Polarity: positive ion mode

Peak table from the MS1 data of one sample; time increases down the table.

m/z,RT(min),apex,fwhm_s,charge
484.480,16.38,5.4e1,7,-
146.984,16.38,4.4e1,8,-
139.993,16.38,3.3e1,5,-
530.468,16.38,2.8e1,5,-
406.337,16.39,8.4e1,8,-
679.682,16.39,6.5e1,5,-
569.593,16.39,6.1e1,3,-
689.648,16.39,5.9e1,8,-
716.718,16.39,5.3e1,4,-
756.752,16.39,3.1e1,4,-
524.511,16.40,9.9e1,7,-
567.568,16.40,8.9e1,7,-
563.531,16.40,7.5e1,8,-
699.665,16.40,4.7e1,7,-
533.475,16.40,3.9e1,3,-
115.088,16.40,2.6e1,3,-
147.941,16.40,2.2e1,4,-
436.384,16.40,1.7e1,5,-
773.817,16.40,1.6e1,5,-
597.593,16.41,6.6e1,5,-
480.458,16.41,3.8e1,3,-
500.513,16.41,3.7e1,7,-
103.956,16.41,3.3e1,10,-
709.607,16.41,2.9e1,5,-
635.633,16.41,9.2e1,14,-
603.569,16.41,8.8e1,5,-
546.506,16.41,6.9e1,5,-
687.662,16.41,5.2e1,5,-
541.537,16.41,4.6e1,7,-
701.633,16.41,3.3e1,5,-
832.670,16.41,2.5e1,3,-
485.379,16.41,2.3e1,7,-
170.101,16.41,2.2e1,3,-
558.501,16.42,5.6e1,6,-
184.991,16.42,3.3e1,3,-
478.439,16.42,2.7e1,4,-
490.434,16.42,2.0e1,5,-
588.554,16.43,8.7e1,5,-
605.583,16.43,8.7e1,4,-
577.555,16.43,8.1e1,8,-
496.490,16.43,7.6e1,7,-
615.562,16.43,5.9e1,6,-
526.528,16.44,9.8e1,3,-
686.659,16.44,7.7e1,5,-
584.598,16.44,6.9e1,5,-
629.582,16.44,5.5e1,3,-
766.732,16.44,2.7e1,5,-
672.652,16.45,9.5e1,7,-
668.629,16.45,5.6e1,7,-
607.603,16.46,1.0e2,6,-
609.612,16.46,1.0e2,7,-
591.570,16.46,8.7e1,5,-
670.643,16.46,7.3e1,6,-
600.565,16.46,7.3e1,6,-
506.469,16.46,4.7e1,4,-
641.578,16.46,4.6e1,2,-
729.690,16.46,3.5e1,4,-
469.928,16.46,3.5e1,4,-
647.621,16.46,8.9e1,5,-
633.610,16.46,8.4e1,6,-
583.588,16.46,6.7e1,11,-
691.671,16.46,5.1e1,3,-
503.425,16.46,2.8e1,4,-
609.602,16.47,8.9e1,6,-
688.668,16.47,8.9e1,9,-
692.699,16.47,7.6e1,8,-
143.964,16.47,2.2e1,7,-
605.878,16.47,1.6e1,7,-
661.634,16.48,6.8e1,5,-
338.354,16.48,4.4e1,5,-
498.909,16.48,3.8e1,8,-
713.668,16.48,3.7e1,5,-
139.993,16.48,2.7e1,6,-
670.631,16.49,7.0e1,4,-
542.567,16.49,4.3e1,5,-
313.241,16.49,2.7e1,5,-
471.475,16.49,1.4e1,4,-
700.659,16.50,7.5e1,8,-
397.327,16.50,7.5e1,4,-
265.967,16.50,7.3e1,11,-
586.533,16.50,5.2e1,2,-
521.494,16.50,4.0e1,4,-
473.371,16.50,2.1e1,3,-
357.260,16.50,1.6e1,4,-
548.525,16.51,1.0e2,3,-
645.612,16.51,7.3e1,4,-
508.490,16.51,6.4e1,8,-
146.991,16.51,5.0e1,5,-
530.480,16.51,3.8e1,5,-
542.441,16.51,2.3e1,3,-
158.968,16.51,8.7e1,12,-
671.614,16.51,6.1e1,3,-
651.653,16.52,9.1e1,4,-
537.519,16.52,8.1e1,6,-
647.633,16.52,7.7e1,5,-
611.200,16.52,4.5e1,4,-
495.477,16.52,3.0e1,5,-
765.743,16.52,2.6e1,3,-
357.267,16.52,1.5e1,6,-
577.544,16.53,7.7e1,4,-
